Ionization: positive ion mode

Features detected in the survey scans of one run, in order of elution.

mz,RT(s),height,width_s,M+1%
154.973,835,1.3e1,3,-
156.992,835,1.1e1,5,-
102.087,835,7.1e0,7,-
614.490,836,8.1e0,5,-
142.992,837,2.1e1,9,-
114.016,837,8.1e0,5,-
364.338,837,7.1e0,5,-
663.486,837,6.3e0,5,-
605.560,837,5.1e0,6,-
165.990,838,2.1e1,14,-
580.571,838,9.6e0,4,-
702.520,839,1.3e1,2,-
574.500,839,7.1e0,4,-
140.999,839,3.9e1,3,-
101.073,839,1.7e1,4,-
141.983,840,4.5e1,2,-
113.964,840,1.6e1,11,-
617.413,840,6.3e0,5,-
377.330,840,6.1e0,3,-
243.885,840,4.3e1,4,-
186.977,840,4.0e1,11,-
111.973,840,7.1e0,6,-
245.882,841,2.5e1,4,-
144.975,841,1.1e1,4,-
572.474,841,9.1e0,6,-
100.959,841,8.1e0,2,-
186.982,841,3.1e1,7,-
182.961,841,3.1e1,6,-
158.959,841,2.2e1,7,-
751.475,842,1.1e1,7,-
137.969,842,1.1e1,4,-
145.956,842,2.3e1,3,-
337.274,842,1.5e1,8,-
702.522,842,1.1e1,4,-
576.538,842,1.1e1,3,-
554.453,843,9.1e0,3,-
102.506,843,7.1e0,5,-
117.960,844,1.1e1,5,-
552.529,844,6.1e0,3,-
113.012,844,4.3e1,11,-
113.016,845,3.7e1,9,-
223.991,845,2.2e1,4,-
241.887,845,2.0e1,5,-
144.984,845,1.5e1,6,-
286.911,845,1.3e1,7,-
571.453,845,7.1e0,4,-
546.487,845,6.1e0,5,-
142.988,845,2.4e1,4,-
795.540,845,1.7e1,2,-
101.507,845,1.3e1,6,-
313.918,846,1.1e1,6,-
102.130,846,8.0e0,6,-
526.426,846,1.1e1,3,-
141.983,847,5.3e1,5,-
101.009,847,1.2e1,6,-
100.012,847,2.0e1,9,-
101.967,847,1.2e1,4,-
751.530,847,7.1e0,8,-
178.984,847,7.1e0,4,-
538.518,847,7.1e0,5,-
137.960,848,9.1e0,4,-
102.125,848,8.1e0,6,-
580.574,848,8.1e0,7,-
421.345,848,6.1e0,3,-
100.968,848,5.2e0,4,-
422.378,849,2.0e1,6,-
117.963,849,1.1e1,6,-
101.070,850,2.2e1,8,-
182.188,850,1.7e1,4,-
352.323,850,2.9e1,6,-
186.975,851,3.4e1,10,-
100.959,851,1.0e1,4,-
566.534,851,7.1e0,3,-
223.988,851,2.9e1,6,-
438.388,851,1.3e1,6,-
142.991,852,2.2e1,7,-
632.597,852,8.1e0,4,-
261.216,852,6.1e0,5,-
160.982,852,6.1e0,3,-
137.965,853,7.1e0,2,-
384.180,853,1.1e1,4,-
130.966,853,5.1e0,5,-
100.014,854,2.1e1,7,-
497.301,854,1.2e1,3,-
648.624,854,7.1e0,5,-
570.452,854,1.6e1,6,-
141.981,855,5.3e1,10,-
101.073,855,2.7e1,13,-
144.985,855,1.8e1,5,-
658.504,855,1.5e1,5,-
554.457,855,9.6e0,5,-
730.549,855,6.1e0,4,-
549.409,855,2.6e1,7,-
711.460,856,3.0e1,7,-
138.971,856,1.4e1,5,-
733.444,856,3.4e1,3,38
102.130,856,8.1e0,7,-
646.620,856,7.9e0,5,-
525.499,857,7.1e0,3,-
443.323,857,1.3e1,5,-
408.363,857,1.1e1,4,-
571.471,857,1.1e1,8,-
246.877,857,8.1e0,6,-
659.522,857,7.1e0,4,-
607.614,857,5.1e0,4,-
505.251,858,2.7e1,3,-
634.627,858,1.6e1,3,-
167.987,858,8.1e0,5,-
442.436,858,5.1e0,3,-
526.435,858,1.6e1,7,-
256.918,858,9.1e0,4,-
729.480,858,8.1e0,4,-
633.421,859,2.4e1,5,-
728.496,859,1.5e1,7,-
550.523,859,1.0e1,6,-
538.527,859,9.1e0,7,-
601.437,859,8.1e0,5,-
834.579,859,7.1e0,4,-
751.498,859,6.1e0,4,-
487.352,860,1.3e1,8,-
182.967,860,3.3e1,7,-
270.598,860,6.1e0,5,-
113.015,861,4.0e1,23,-
284.913,861,2.8e1,9,-
438.382,861,1.5e1,6,-
378.346,861,1.1e1,5,-
566.535,861,1.0e1,5,-
622.613,861,6.1e0,4,-
245.881,862,3.1e1,8,-
380.338,862,1.4e1,6,-
417.238,862,8.0e0,3,-
111.980,862,7.1e0,4,-
178.989,862,7.1e0,5,-
483.251,863,8.2e0,3,-
137.964,863,1.4e1,7,-
494.468,863,1.1e1,3,-
378.346,863,1.1e1,5,-
207.019,863,6.1e0,3,-
493.448,864,7.1e0,5,-
140.997,864,5.2e1,25,-
284.908,864,2.4e1,8,-
112.091,864,9.1e0,4,-
539.185,865,3.6e1,25,-
186.982,865,3.4e1,8,-
114.014,865,1.0e1,17,-
337.270,865,7.8e0,3,-
449.259,865,7.2e0,6,-
591.558,865,5.1e0,4,-
760.562,865,5.1e0,2,-
142.990,865,2.4e1,7,-
443.335,865,1.4e1,3,-
619.599,865,1.0e1,4,-
101.964,865,8.1e0,3,-
579.570,865,8.1e0,9,-
501.369,866,8.1e0,5,-
619.576,866,5.1e0,5,-
101.008,866,1.0e1,6,-
154.962,866,7.1e0,4,-
270.094,867,2.2e1,12,-
422.378,867,1.9e1,9,-
548.504,867,1.2e1,5,-
408.360,867,1.8e1,11,-
492.450,867,9.1e0,5,-
101.070,868,2.6e1,6,-
408.368,868,1.8e1,4,-
101.505,868,1.4e1,5,-
174.971,868,8.1e0,3,-
117.959,868,1.2e1,8,-
562.528,868,1.2e1,8,-
526.424,868,1.1e1,5,-
483.270,868,1.0e1,3,-
540.205,868,1.0e1,4,-
590.549,868,8.1e0,4,-
125.975,868,6.1e0,4,-
145.955,869,3.1e1,11,-
156.992,869,1.4e1,2,-
182.192,869,9.1e0,5,-
531.385,869,6.1e0,3,-
110.018,870,1.8e1,15,-
244.891,870,1.2e1,4,-
592.566,870,1.2e1,5,58
571.463,870,1.1e1,3,-
494.468,870,1.5e1,6,-
100.959,870,1.1e1,3,-
526.523,870,8.1e0,6,-
536.188,870,6.1e0,5,-
604.571,871,9.1e0,5,-
574.534,871,8.1e0,5,-
223.991,871,1.9e1,4,-
101.509,871,1.3e1,4,-
154.969,871,9.1e0,5,-
493.455,871,6.1e0,3,-
101.966,871,5.1e0,3,-
666.605,872,5.1e0,7,-
466.266,872,2.9e1,4,-
284.912,872,2.7e1,3,-
100.011,872,2.2e1,13,-
113.964,872,1.3e1,10,-
660.633,872,8.1e0,4,-
125.968,872,8.0e0,7,-
141.982,873,4.5e1,6,-
505.244,873,2.9e1,9,-
311.256,873,2.8e1,3,-
492.443,873,1.2e1,5,-
433.227,873,1.0e1,6,-
183.966,873,1.0e1,6,-
567.575,873,9.3e0,5,-
186.986,874,3.6e1,7,-
686.674,874,7.1e0,6,-
245.879,875,2.4e1,4,-
580.576,875,1.4e1,6,-
313.271,875,5.4e1,6,-
138.979,876,1.2e1,10,-
494.481,876,1.1e1,5,-
571.457,876,1.0e1,5,-
146.980,876,9.1e0,5,-
290.608,876,8.1e0,10,-
676.664,876,7.1e0,5,-
140.997,876,5.1e1,9,-
610.623,876,1.1e1,3,-
224.998,876,9.1e0,4,-
241.888,877,2.2e1,9,-
165.987,877,2.1e1,7,-
518.471,877,7.9e0,4,-
482.384,877,6.8e0,5,-
540.177,877,1.2e1,5,-
380.332,877,1.1e1,4,-
113.968,877,8.4e0,4,-
112.089,877,8.1e0,8,-
284.908,878,2.7e1,4,-
480.450,878,1.6e1,4,-
634.617,878,1.1e1,4,-
290.608,878,8.1e0,10,-
291.611,878,6.1e0,3,-
505.254,878,3.2e1,6,-
466.255,879,2.6e1,5,-
646.641,879,1.3e1,5,-
507.479,879,8.1e0,7,-
185.984,879,7.1e0,3,-
649.619,879,6.1e0,5,-
115.964,880,2.6e1,6,-
560.520,880,1.6e1,3,-
114.012,880,9.1e0,6,-
609.614,880,8.1e0,5,-
367.184,880,6.1e0,4,-
608.587,881,1.8e1,3,-
606.575,881,1.1e1,4,-
487.347,881,1.0e1,3,-
256.260,881,4.5e1,6,-
101.510,881,1.0e1,10,-
302.885,881,5.1e0,4,-
564.538,882,1.8e1,5,-
618.576,882,1.4e1,5,-
620.602,882,1.2e1,6,-
102.127,882,8.1e0,4,-
547.489,882,6.1e0,4,-
182.188,882,1.6e1,8,-
582.580,882,1.4e1,5,-
660.656,882,1.2e1,5,-
271.094,882,1.1e1,3,-
510.475,883,1.8e1,4,-
642.579,883,1.4e1,8,-
429.310,883,9.1e0,9,-
570.586,883,5.1e0,4,-
541.191,884,2.9e1,12,-
731.597,884,6.1e0,3,-
115.966,885,3.0e1,7,-
610.608,885,1.9e1,6,-
101.009,885,1.3e1,12,-
602.572,885,1.4e1,5,-
117.963,885,1.3e1,6,-
247.875,885,5.5e0,4,-
338.333,886,1.2e1,6,-
293.879,886,6.2e0,5,-
161.976,886,5.1e0,4,-
270.096,886,3.0e1,5,-
622.610,886,1.8e1,5,-
492.458,886,1.2e1,4,-
304.972,886,1.0e1,5,-
188.975,886,7.9e0,4,-
142.992,887,2.6e1,14,-
483.265,887,1.0e1,5,-
562.532,887,1.8e1,5,-
165.990,888,2.0e1,4,-
100.954,888,1.1e1,5,-
391.283,888,1.0e1,5,-
224.993,888,9.1e0,9,-
466.259,888,3.3e1,7,-
564.551,888,2.0e1,5,-
537.504,888,1.0e1,4,-
271.099,889,1.6e1,7,-
149.018,889,1.2e1,4,-
183.962,889,8.1e0,4,-
160.980,889,1.1e1,7,-
117.960,890,1.1e1,5,-
285.905,890,1.1e1,3,-
533.481,890,8.1e0,4,-
576.547,890,2.4e1,6,-
241.890,890,1.8e1,4,-
101.506,890,1.5e1,16,-
554.562,891,1.7e1,5,-
567.548,891,1.1e1,4,-
590.550,891,1.8e1,4,-
530.451,891,1.4e1,7,-
282.905,891,8.1e0,6,-
479.440,891,7.1e0,4,-
522.497,892,2.3e1,5,-
102.127,892,1.2e1,9,-
692.695,892,1.1e1,4,-
706.724,892,1.0e1,4,-
672.634,892,9.1e0,5,-
141.985,892,4.8e1,4,-
580.571,892,1.9e1,5,-
558.496,892,1.2e1,5,-
448.246,893,3.5e1,7,-
620.603,893,2.4e1,7,-
138.976,893,1.4e1,3,-
490.433,893,1.3e1,5,-
182.184,893,1.2e1,4,-
144.981,894,2.9e1,12,-
580.583,894,2.3e1,3,-
506.253,894,2.0e1,7,-
636.618,894,1.9e1,3,-
550.521,894,1.8e1,4,-
534.492,894,1.8e1,4,-
607.568,894,1.4e1,5,-
282.280,894,5.2e1,4,-
186.980,894,4.6e1,3,-
117.959,894,2.5e1,6,-
484.479,894,1.9e1,6,-
565.542,894,1.4e1,5,-
631.590,894,1.3e1,6,-
658.625,894,1.0e1,4,-
521.482,894,9.1e0,4,-
244.890,895,2.1e1,5,-
554.552,895,1.9e1,4,-
927.247,896,1.3e1,6,-
312.257,896,1.2e1,3,-
519.477,896,6.1e0,4,-
448.256,896,3.6e1,3,-
510.490,896,3.4e1,7,-
338.336,896,2.0e1,5,-
634.613,896,1.8e1,5,-
542.197,896,1.4e1,5,-
603.552,896,7.1e0,4,-
313.275,897,5.0e1,8,-
311.260,897,3.9e1,7,-
536.511,897,2.5e1,7,-
524.500,897,2.3e1,4,-
602.570,897,2.0e1,4,-
616.578,897,1.8e1,6,-
156.990,897,1.7e1,7,-
570.593,897,8.1e0,5,-
578.558,897,2.5e1,6,-
606.598,897,2.0e1,6,-
546.503,897,1.9e1,4,-
574.528,897,1.8e1,4,-
582.594,897,1.5e1,5,-
595.592,897,1.4e1,5,-
542.448,897,1.1e1,4,-
512.501,898,1.8e1,6,-
457.347,898,1.2e1,5,-
182.960,898,4.4e1,5,-
522.497,898,2.7e1,5,-
138.981,898,2.3e1,4,-
562.526,898,2.2e1,2,-
588.537,898,1.8e1,5,-
687.120,898,1.4e1,3,-
207.016,898,1.1e1,4,-
604.566,899,2.4e1,4,-
146.981,899,1.4e1,6,-
183.956,899,8.1e0,3,-
270.095,899,3.9e1,15,-
256.918,899,1.9e1,6,-
271.094,899,1.8e1,4,-
575.525,899,1.4e1,4,-
663.638,899,1.2e1,5,-
622.612,900,2.6e1,6,-
241.887,900,2.6e1,6,-
453.784,900,2.3e1,4,-
628.569,900,1.6e1,6,-
543.180,900,1.6e1,4,-
620.614,900,2.7e1,7,-
608.602,900,2.1e1,9,-
508.479,900,2.1e1,3,-
526.520,900,1.9e1,3,-
548.512,901,2.9e1,8,-
100.962,901,2.2e1,6,-
540.446,901,1.0e1,6,-
144.983,901,3.9e1,6,-
639.115,901,2.5e1,3,-
604.582,901,2.3e1,4,-
644.589,901,1.8e1,5,-
311.256,902,4.4e1,13,-
284.911,902,4.2e1,24,-
648.638,902,2.3e1,6,-
541.197,902,4.3e1,3,-
138.975,902,2.8e1,5,-
550.517,902,2.2e1,3,-
483.271,902,2.1e1,9,-
